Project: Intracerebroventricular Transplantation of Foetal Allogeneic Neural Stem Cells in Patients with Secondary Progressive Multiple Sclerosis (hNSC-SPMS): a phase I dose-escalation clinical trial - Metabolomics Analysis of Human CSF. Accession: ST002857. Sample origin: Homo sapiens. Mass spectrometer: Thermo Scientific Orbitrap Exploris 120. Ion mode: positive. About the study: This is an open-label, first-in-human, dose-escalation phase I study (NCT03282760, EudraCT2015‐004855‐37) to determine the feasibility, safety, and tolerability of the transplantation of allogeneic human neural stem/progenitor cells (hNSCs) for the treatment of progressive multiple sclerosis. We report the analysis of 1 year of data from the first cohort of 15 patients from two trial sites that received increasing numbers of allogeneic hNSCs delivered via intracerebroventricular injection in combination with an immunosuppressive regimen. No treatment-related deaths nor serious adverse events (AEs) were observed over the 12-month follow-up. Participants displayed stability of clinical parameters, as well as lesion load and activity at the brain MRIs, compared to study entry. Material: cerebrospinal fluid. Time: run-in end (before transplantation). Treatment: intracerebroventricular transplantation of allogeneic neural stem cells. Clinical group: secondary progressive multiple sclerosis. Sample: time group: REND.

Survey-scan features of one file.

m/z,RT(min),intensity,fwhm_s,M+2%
361.2223,2.41,9.4e4,2,-
399.2506,2.42,7.8e5,1,-
383.2041,2.42,5.0e5,1,-
239.0950,2.42,3.1e5,1,-
221.0844,2.42,1.1e5,1,-
388.2822,2.43,1.7e5,1,-
521.1185,2.43,3.8e5,4,-
539.1293,2.43,3.1e5,1,-
637.1092,2.43,2.3e5,1,-
382.0445,2.44,3.7e5,3,-
370.0568,2.44,3.0e5,2,-
373.0809,2.44,1.8e5,4,-
374.0979,2.44,1.8e5,4,-
225.0429,2.44,1.5e5,3,-
360.0281,2.44,1.4e5,1,-
217.1047,2.44,1.4e5,3,-
723.1434,2.44,7.9e5,3,-
299.0618,2.44,6.7e5,3,-
224.0632,2.44,6.4e5,3,-
298.0819,2.44,5.9e5,2,-
843.1439,2.44,5.1e5,2,39
447.0999,2.44,3.7e5,2,-
691.1396,2.44,3.6e5,2,-
739.1067,2.44,3.5e5,3,38
279.1590,2.44,2.9e5,1,-
716.2289,2.44,2.1e5,3,-
734.2427,2.44,2.1e5,2,-
671.1532,2.44,2.0e5,3,-
689.1843,2.44,2.0e5,2,-
73.0465,2.44,1.5e5,2,-
670.1559,2.44,1.4e5,3,-
692.1450,2.45,4.7e5,2,42
80.0495,2.45,4.1e5,4,-
308.0257,2.45,3.5e5,4,-
406.2930,2.45,2.6e5,2,-
449.1139,2.45,2.4e5,2,-
794.5672,2.45,1.6e5,3,-
315.0930,2.45,6.7e5,2,-
316.0925,2.45,1.9e5,2,-
383.0448,2.45,9.7e4,2,-
733.2431,2.46,4.7e5,4,-
725.1420,2.46,4.1e5,5,-
322.0778,2.46,3.2e5,4,-
281.0516,2.46,2.5e5,4,-
250.0557,2.46,1.2e5,2,-
261.1309,2.46,9.6e4,11,-
359.0286,2.46,5.8e5,3,-
401.2873,2.46,4.4e5,1,-
564.1083,2.46,1.7e5,2,-
779.1535,2.46,1.3e5,3,-
373.1047,2.46,1.2e5,4,-
341.0180,2.46,1.1e5,4,-
357.2613,2.47,6.6e5,1,-
79.0291,2.47,1.1e5,3,-
522.1188,2.47,1.4e5,3,-
69.0447,2.47,1.7e5,19,-
547.0586,2.47,1.2e5,1,-
796.6207,2.47,5.3e4,2,-
269.2086,2.48,2.4e5,1,-
758.5704,2.48,5.4e4,6,-
105.9537,2.49,4.0e5,3,-
785.6532,2.49,7.3e4,4,-
847.1114,2.49,6.2e4,1,-
840.1580,2.49,5.4e4,1,-
845.1138,2.49,1.1e5,2,-
392.3137,2.49,1.0e5,3,-
113.9638,2.49,7.7e4,4,-
785.0862,2.49,5.2e4,5,-
427.2668,2.50,1.8e5,2,-
158.0964,2.50,1.0e5,10,-
394.3292,2.50,9.6e4,1,-
171.1492,2.50,8.0e4,6,-
205.0171,2.50,5.7e4,2,-
841.1567,2.50,5.6e4,3,-
114.0664,2.50,4.9e4,5,-
495.2542,2.50,4.8e4,2,-
531.3505,2.50,1.1e5,1,-
913.1978,2.50,5.6e4,5,-
113.0711,2.51,7.1e5,1,-
83.0605,2.51,5.2e5,2,-
124.0871,2.51,3.6e5,1,-
87.0918,2.51,2.8e5,1,-
487.3244,2.51,2.0e5,1,-
283.2243,2.51,1.1e5,2,-
821.0850,2.51,7.7e4,5,-
88.0758,2.51,7.6e4,2,-
488.8725,2.51,6.3e4,4,-
918.5426,2.51,5.9e4,5,-
101.1075,2.51,5.8e4,4,-
165.1135,2.51,4.9e4,5,-
170.0964,2.51,9.2e4,6,-
299.2581,2.51,4.9e4,5,-
443.2981,2.52,3.1e5,1,-
629.1958,2.52,1.0e5,6,31
339.3008,2.52,6.6e4,1,-
348.2874,2.52,6.2e4,2,-
313.2737,2.52,5.9e4,3,-
399.2718,2.52,5.9e5,1,-
280.2635,2.52,5.5e5,1,-
298.2741,2.52,5.3e5,1,-
711.1291,2.52,2.2e5,2,36
612.2002,2.52,1.8e5,4,-
593.1580,2.52,1.2e5,2,32
635.1479,2.52,1.1e5,6,-
934.2044,2.52,5.9e4,4,-
810.0931,2.52,5.7e4,4,-
355.2456,2.52,5.8e5,1,-
431.0682,2.52,1.3e5,3,-
105.0425,2.52,6.5e4,4,-
449.0787,2.53,1.1e5,1,-
617.1555,2.53,1.1e5,4,32
471.0608,2.53,5.8e4,3,-
797.0845,2.53,6.3e4,5,-
431.9173,2.53,6.2e4,5,-
614.1974,2.53,5.1e4,4,-
130.5334,2.53,4.9e4,3,-
80.0495,2.54,5.2e5,6,-
621.0777,2.54,6.9e4,3,-
551.3559,2.54,6.2e4,2,-
781.1883,2.54,2.3e5,5,46
560.1318,2.54,1.2e5,6,-
507.3296,2.54,1.1e5,2,-
303.2531,2.55,3.8e5,1,-
561.1109,2.55,3.7e5,2,24
285.2425,2.55,3.2e5,1,-
776.2328,2.55,1.2e5,5,-
933.2040,2.55,1.0e5,5,-
932.2054,2.55,9.6e4,6,-
693.1176,2.55,8.5e4,2,42
783.1671,2.55,8.5e4,2,63
437.1938,2.55,7.3e4,3,-
778.2318,2.55,6.4e4,5,-
914.1967,2.55,5.6e4,3,-
100.0759,2.55,5.4e4,5,-
113.0711,2.55,6.0e5,1,-
124.0871,2.55,5.0e5,1,-
83.0605,2.55,4.6e5,1,-
346.2717,2.55,1.8e5,2,-
463.3033,2.55,1.6e5,2,-
618.1021,2.55,1.4e5,1,-
688.1622,2.55,1.0e5,2,-
623.0573,2.55,8.1e4,1,-
150.1277,2.55,7.4e4,6,-
373.2950,2.55,6.4e4,2,-
427.2205,2.55,5.4e4,5,-
324.2897,2.55,5.2e4,3,-
105.9537,2.56,5.2e5,5,-
392.3136,2.56,2.4e5,1,-
419.2770,2.56,2.4e5,2,-
147.9773,2.56,1.7e5,6,-
689.1618,2.56,7.5e4,2,-
370.3318,2.56,6.1e4,1,-
390.2980,2.56,2.7e5,2,-
375.2506,2.56,2.1e5,1,-
363.2507,2.56,1.7e5,1,-
374.3033,2.56,1.4e5,1,-
777.2334,2.56,8.9e4,5,-
561.1287,2.56,8.3e4,6,-
334.3105,2.56,8.0e4,1,-
912.1976,2.56,6.3e4,5,-
838.8390,2.56,5.5e4,5,-
493.0425,2.56,5.2e4,1,-
278.2478,2.56,1.2e5,4,-
554.1763,2.56,1.1e5,6,-
637.1092,2.56,9.7e4,1,-
608.8774,2.56,8.7e4,5,-
632.1540,2.56,8.1e4,1,-
713.1257,2.56,8.0e4,1,-
539.0486,2.56,7.6e4,1,-
284.3312,2.56,7.4e4,2,-
352.8976,2.56,6.8e4,5,-
110.5219,2.56,6.2e4,1,-
368.3160,2.56,5.6e4,1,-
228.9557,2.56,4.9e4,5,-
459.3296,2.57,8.0e4,3,-
813.6206,2.57,5.4e4,5,-
415.3033,2.57,2.0e5,1,-
806.5674,2.58,2.8e5,3,-
282.0509,2.58,1.8e5,2,-
851.5584,2.58,1.4e5,5,-
308.0257,2.58,7.3e4,2,-
355.0700,2.58,8.1e5,2,17
809.5867,2.58,8.1e5,3,-
449.1132,2.58,7.6e5,2,-
470.0899,2.58,7.1e5,1,21
168.0550,2.58,7.0e5,2,-
484.1511,2.58,5.3e5,2,-
833.5871,2.58,5.1e5,3,-
150.0444,2.58,3.7e5,2,-
73.0465,2.58,3.1e5,2,-
300.0611,2.58,3.1e5,2,-
543.0721,2.58,2.8e5,1,-
264.0903,2.58,2.4e5,1,-
191.0709,2.58,2.0e5,2,-
856.5828,2.58,2.0e5,2,-
147.0643,2.58,1.9e5,1,-
249.0584,2.58,1.9e5,2,-
341.2663,2.58,1.9e5,2,-
283.0483,2.58,1.8e5,2,-
713.1070,2.58,1.8e5,2,-
225.0429,2.58,1.6e5,2,-
207.0867,2.58,1.3e5,2,-
816.5883,2.58,1.3e5,3,-
147.0663,2.58,1.3e5,1,-
324.0748,2.58,1.3e5,2,-
242.0738,2.58,1.3e5,2,-
785.5900,2.58,1.2e5,19,-
67.0416,2.58,8.4e4,3,-
818.6032,2.58,7.7e4,4,-
508.1890,2.59,4.3e5,2,-
177.0397,2.59,3.0e5,1,-
807.5733,2.59,3.0e5,1,-
301.0586,2.59,2.9e5,2,-
207.0328,2.59,2.7e5,2,-
509.1885,2.59,2.6e5,1,-
820.5828,2.59,2.1e5,2,-
174.0400,2.59,2.1e5,2,-
359.0286,2.59,1.8e5,2,-
338.1089,2.59,1.6e5,2,-
323.0772,2.59,1.5e5,2,-
835.6039,2.59,1.1e5,10,-
82.0526,2.59,1.1e5,3,-
128.9044,2.59,9.5e4,3,-
382.0446,2.59,9.3e4,2,-
944.5576,2.59,7.9e4,3,-
301.0765,2.59,6.8e4,2,-
794.5677,2.59,1.4e5,3,-
783.0694,2.60,1.4e5,2,-
877.5742,2.60,1.1e5,23,-
852.2307,2.60,6.7e5,2,61
931.2042,2.60,4.1e5,2,-
303.2531,2.60,3.5e5,1,-
917.1530,2.60,3.1e5,2,70
632.1539,2.60,2.2e5,1,-
437.1936,2.60,1.8e5,1,-
425.3240,2.60,1.4e5,1,-
934.2041,2.60,1.1e5,1,-
325.2351,2.60,9.8e4,1,-
873.1599,2.60,8.6e4,1,-
105.9537,2.61,4.4e5,1,-
283.2244,2.61,3.6e5,1,-
340.3574,2.61,3.2e5,3,-
561.1110,2.61,2.6e5,2,26
693.4764,2.61,1.0e5,1,-
813.6206,2.61,8.7e4,11,-
901.5748,2.61,7.7e4,3,-
488.8727,2.61,6.8e4,2,-
270.2792,2.61,6.0e5,1,-
147.9774,2.61,2.0e5,5,-
762.1807,2.61,1.2e5,5,-
154.9902,2.61,1.1e5,7,-
443.8073,2.61,6.6e4,1,-
431.0681,2.61,4.9e4,1,-
499.9046,2.61,4.7e4,2,-
110.0202,2.61,5.0e5,11,-
145.9792,2.61,3.2e5,6,-
311.2194,2.61,2.0e5,1,-
711.1652,2.61,1.2e5,4,-
413.0904,2.61,9.7e4,5,-
540.1241,2.61,8.6e4,1,-
284.3312,2.61,5.7e4,5,-
650.4535,2.61,5.6e4,2,-
688.5209,2.61,5.5e4,1,-
545.0797,2.62,2.0e5,1,-
424.2720,2.62,1.1e5,1,-
556.1556,2.62,7.9e4,2,-
110.5218,2.62,6.3e4,5,-
679.4185,2.62,2.1e5,1,-
651.1043,2.62,1.2e5,1,-
521.1184,2.62,8.1e4,3,-
927.2498,2.62,5.3e4,3,-
572.1505,2.62,5.2e4,2,-
131.9618,2.62,5.2e4,5,-
355.0700,2.63,4.5e5,2,-
783.1673,2.63,3.7e5,2,45
613.1480,2.63,3.0e5,1,-
711.1282,2.63,1.8e5,2,38
649.4504,2.63,1.7e5,3,-
373.0806,2.63,1.6e5,1,-
644.4949,2.63,1.3e5,2,-
778.2118,2.63,1.1e5,2,63
928.2490,2.63,5.1e4,3,-
228.2322,2.63,5.9e5,1,-
105.9536,2.63,4.7e5,2,-
600.4686,2.63,2.4e5,2,-
561.1280,2.63,1.0e5,3,-
649.1247,2.63,5.8e4,2,-
723.1438,2.63,5.4e4,4,-
605.4240,2.64,3.1e5,2,-
423.3083,2.64,3.1e5,1,-
555.1764,2.64,7.5e4,4,-
556.1736,2.64,6.4e4,5,-
538.1815,2.64,6.0e4,3,-
656.2268,2.64,5.4e4,1,-
637.3058,2.64,8.3e5,1,-
700.3143,2.64,3.8e5,1,-
637.1094,2.64,2.6e5,1,-
713.1075,2.64,1.7e5,1,-
682.3637,2.64,1.7e5,1,-
632.1539,2.64,1.2e5,1,-
170.0964,2.64,9.8e4,13,-
710.3951,2.64,7.5e4,1,-
639.1073,2.64,7.1e4,1,-
795.2629,2.64,6.6e4,1,-
763.1811,2.64,6.6e4,5,-
611.1690,2.64,5.3e4,1,-
561.3977,2.65,6.5e5,2,6
556.4422,2.65,4.3e5,2,-
727.2755,2.65,3.1e5,1,-
372.2874,2.65,2.8e5,2,-
350.3054,2.65,1.0e5,2,-
745.1543,2.65,9.5e4,5,48
764.1792,2.65,6.2e4,4,-
105.9537,2.65,5.1e5,1,-
112.0181,2.65,7.7e4,6,-
915.1962,2.65,6.0e4,5,-
776.2330,2.65,5.8e4,5,-
357.3009,2.65,5.1e4,6,-
912.1976,2.66,1.6e5,5,70
835.1237,2.66,1.1e5,6,54
595.1374,2.66,7.5e5,2,29
512.4160,2.66,6.7e5,2,5
468.3897,2.66,6.7e5,2,-
613.1480,2.66,3.0e5,1,35
651.1041,2.66,2.1e5,1,50
657.1120,2.66,1.5e5,1,29
658.2059,2.66,1.3e5,2,55
768.1372,2.66,5.3e4,4,-
430.3221,2.66,4.8e5,2,-
254.2479,2.67,2.3e5,1,-
548.3010,2.67,2.6e5,1,-
380.3371,2.67,2.5e5,2,-
713.1073,2.67,2.3e5,1,-
714.1076,2.67,1.7e5,1,-
605.4240,2.67,1.5e5,1,-
348.2873,2.67,8.8e4,3,-
708.1514,2.67,8.7e4,1,-
113.0711,2.68,6.3e5,1,-
553.2565,2.68,6.1e5,1,-
124.0871,2.68,4.9e5,1,-
424.3635,2.68,4.7e5,2,-
427.3032,2.68,4.5e5,1,-
83.0605,2.68,4.3e5,1,-
545.0797,2.68,3.4e5,1,27
531.2744,2.68,2.0e5,1,-
808.0773,2.68,1.4e5,3,-
821.0845,2.68,1.3e5,4,-
87.0918,2.68,1.3e5,1,-
431.3251,2.68,5.8e4,2,-
691.1415,2.68,5.7e4,1,-
690.1413,2.68,7.9e4,1,-
403.2328,2.69,8.0e5,16,-
392.3137,2.69,2.4e5,2,-
763.0839,2.69,2.2e5,1,-
179.0927,2.69,1.3e5,2,-
329.1596,2.69,1.2e5,8,-
691.3138,2.69,1.0e5,1,-
765.0825,2.69,9.8e4,1,-
163.0978,2.69,8.8e4,2,-
228.2322,2.69,5.8e4,1,-
166.0975,2.69,5.6e4,7,-
141.9587,2.69,5.5e4,4,-
283.0481,2.69,5.1e4,2,-
795.6088,2.69,5.0e4,6,-
242.2115,2.69,5.0e4,2,-
381.3404,2.69,4.9e4,4,-
132.9873,2.69,4.7e4,2,-
313.1138,2.69,7.0e5,2,-
135.0030,2.69,4.9e5,2,-
281.0511,2.69,3.5e5,2,-
322.0778,2.69,3.4e5,2,-
427.2456,2.69,3.3e5,1,-
171.9430,2.69,2.8e5,1,-
316.0920,2.69,2.4e5,2,-
300.0609,2.69,2.0e5,1,-
317.0900,2.69,1.5e5,2,-
337.1288,2.69,1.3e5,1,-
338.1268,2.69,1.3e5,1,-
397.2925,2.69,1.2e5,1,-
301.0585,2.69,1.2e5,2,-
173.9412,2.69,1.1e5,2,-
314.1127,2.69,1.1e5,2,-
900.5707,2.69,1.1e5,6,-
773.0740,2.69,1.0e5,1,-
264.0903,2.69,9.0e4,2,-
228.1958,2.69,8.2e4,2,-
836.6160,2.69,7.8e4,10,-
338.1091,2.69,7.5e4,1,-
282.0504,2.69,6.6e4,2,-
766.5727,2.69,6.4e4,4,-
323.0768,2.69,6.0e4,2,-
115.0731,2.69,5.4e4,1,-
807.5740,2.70,2.2e5,4,-
795.5748,2.70,1.9e5,4,-
820.5832,2.70,1.5e5,4,28
518.3749,2.70,1.2e5,1,-
770.8515,2.70,8.8e4,4,-
822.0914,2.70,7.2e4,3,-
797.5892,2.70,6.8e4,6,-
335.0958,2.70,5.4e4,1,-
